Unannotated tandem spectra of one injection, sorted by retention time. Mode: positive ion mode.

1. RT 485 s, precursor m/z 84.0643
strong (>30%): 56.050

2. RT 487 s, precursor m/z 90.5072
strong (>30%): 72.081
medium (5-30%): 71.934
weak (<5%): 62.965

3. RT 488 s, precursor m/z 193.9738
strong (>30%): 135.044
medium (5-30%): 58.066 107.049
weak (<5%): 176.071

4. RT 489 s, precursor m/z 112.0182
strong (>30%): 89.002 98.008
medium (5-30%): 112.018 88.005 101.011
weak (<5%): 59.931 79.997 107.013 77.013 95.024 84.081 70.066 56.050

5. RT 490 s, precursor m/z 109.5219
strong (>30%): 87.004
medium (5-30%): 98.014 77.999 96.010 69.045
weak (<5%): 93.045 72.938 71.941 86.007 89.009 74.998 90.948

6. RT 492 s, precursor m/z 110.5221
strong (>30%): 88.005 87.004 97.010
medium (5-30%): 69.045 96.010 77.999
weak (<5%): 99.014 70.066 79.000 93.045 106.015 72.938 90.948 83.061 57.935

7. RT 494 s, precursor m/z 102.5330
strong (>30%): 56.965
medium (5-30%): 79.018 88.024 70.013
weak (<5%): 74.097 60.045 75.950

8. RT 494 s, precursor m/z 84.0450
strong (>30%): 84.045
medium (5-30%): 56.050

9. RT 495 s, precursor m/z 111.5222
strong (>30%): 88.005 97.010 89.002 98.007
weak (<5%): 57.936 70.041 70.066 79.000 100.014 56.966

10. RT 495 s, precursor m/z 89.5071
strong (>30%): 72.081
medium (5-30%): 61.029 72.045 63.887

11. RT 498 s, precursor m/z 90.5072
strong (>30%): 72.081
medium (5-30%): 70.066
weak (<5%): 60.402 51.824

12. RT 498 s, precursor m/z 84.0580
strong (>30%): 84.056 56.050
weak (<5%): 53.916

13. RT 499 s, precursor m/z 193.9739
strong (>30%): 135.044
medium (5-30%): 58.066 107.049

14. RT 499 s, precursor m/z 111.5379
strong (>30%): 88.005 89.002 97.010 98.008
medium (5-30%): 70.078 100.014
weak (<5%): 70.066 78.999 106.015 79.997 57.936 51.948

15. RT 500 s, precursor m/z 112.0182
strong (>30%): 89.002 98.008 112.018
medium (5-30%): 88.005 100.013
weak (<5%): 107.013 97.010 79.997 101.012

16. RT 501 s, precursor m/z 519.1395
strong (>30%): 299.061 91.058 167.055 149.045 73.047
medium (5-30%): 344.976 283.030 415.036 266.999 281.050 114.073 225.043 359.029 239.095 190.072
weak (<5%): 367.993 322.076 221.085 285.009 227.023 223.064

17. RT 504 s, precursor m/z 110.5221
strong (>30%): 88.005 97.010 87.004
medium (5-30%): 69.045
weak (<5%): 78.999 70.066 77.999 96.010 93.045 106.015 99.014 72.938

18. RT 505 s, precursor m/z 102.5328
strong (>30%): 56.965 79.018
medium (5-30%): 88.024 70.013
weak (<5%): 60.045 74.097 60.064 59.061 52.030 79.968

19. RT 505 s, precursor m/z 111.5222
strong (>30%): 88.005 97.010 89.002
medium (5-30%): 98.008 70.066
weak (<5%): 57.936

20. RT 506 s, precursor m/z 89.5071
strong (>30%): 72.081
medium (5-30%): 72.045 61.029
weak (<5%): 70.066

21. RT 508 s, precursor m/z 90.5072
strong (>30%): 72.081 69.854
weak (<5%): 63.701

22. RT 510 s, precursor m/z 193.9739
strong (>30%): 135.044
medium (5-30%): 58.066 107.049

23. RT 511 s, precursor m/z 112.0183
strong (>30%): 89.002 98.008 112.018
medium (5-30%): 88.005 101.011 79.997
weak (<5%): 100.014

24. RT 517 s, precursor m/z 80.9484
strong (>30%): 54.035 80.948 79.055
medium (5-30%): 53.039

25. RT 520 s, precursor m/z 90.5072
strong (>30%): 72.081
weak (<5%): 70.066 72.045

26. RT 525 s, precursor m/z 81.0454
strong (>30%): 81.045 54.035
medium (5-30%): 79.055 71.910 60.055

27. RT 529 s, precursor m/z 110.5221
strong (>30%): 88.005 97.010
medium (5-30%): 87.004 69.045
weak (<5%): 78.999 106.015 93.045 57.936 70.066 83.061

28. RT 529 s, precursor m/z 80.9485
strong (>30%): 54.035 80.948
medium (5-30%): 79.055
weak (<5%): 53.039 50.078

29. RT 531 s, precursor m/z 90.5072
strong (>30%): 72.081
medium (5-30%): 70.066
weak (<5%): 51.901

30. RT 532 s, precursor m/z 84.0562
strong (>30%): 84.056 56.050
medium (5-30%): 57.053
weak (<5%): 67.055 74.902 50.079

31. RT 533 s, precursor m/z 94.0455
strong (>30%): 71.030
medium (5-30%): 80.035 83.038

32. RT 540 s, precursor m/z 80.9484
strong (>30%): 54.035
medium (5-30%): 80.948 79.055

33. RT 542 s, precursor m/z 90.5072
strong (>30%): 72.081
weak (<5%): 70.066 58.082 65.913

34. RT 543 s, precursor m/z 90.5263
strong (>30%): 72.081
weak (<5%): 70.066 72.045

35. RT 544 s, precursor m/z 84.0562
strong (>30%): 84.056 56.050 57.054
weak (<5%): 67.055

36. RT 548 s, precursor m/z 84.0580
strong (>30%): 84.056 57.054 56.050
weak (<5%): 69.058

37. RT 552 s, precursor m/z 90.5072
strong (>30%): 72.081
medium (5-30%): 71.062 72.045
weak (<5%): 70.066

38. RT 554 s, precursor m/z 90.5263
strong (>30%): 72.081 69.782
weak (<5%): 52.266 81.687

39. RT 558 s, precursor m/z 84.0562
strong (>30%): 57.054 84.056 56.050
medium (5-30%): 57.047
weak (<5%): 67.055

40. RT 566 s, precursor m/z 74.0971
strong (>30%): 74.097
medium (5-30%): 56.050
weak (<5%): 57.071 57.034 58.066

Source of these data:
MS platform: Q Exactive Plus
Study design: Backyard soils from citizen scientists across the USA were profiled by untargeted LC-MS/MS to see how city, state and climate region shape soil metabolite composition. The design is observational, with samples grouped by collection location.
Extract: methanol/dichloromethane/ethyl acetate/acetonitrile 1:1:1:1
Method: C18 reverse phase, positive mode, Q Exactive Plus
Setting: city: Blue Springs
Material: backyard soil
State: MO
Title: Universtiy of Oklahoma USA soils 2019
Tags: soil, citizen science
MassIVE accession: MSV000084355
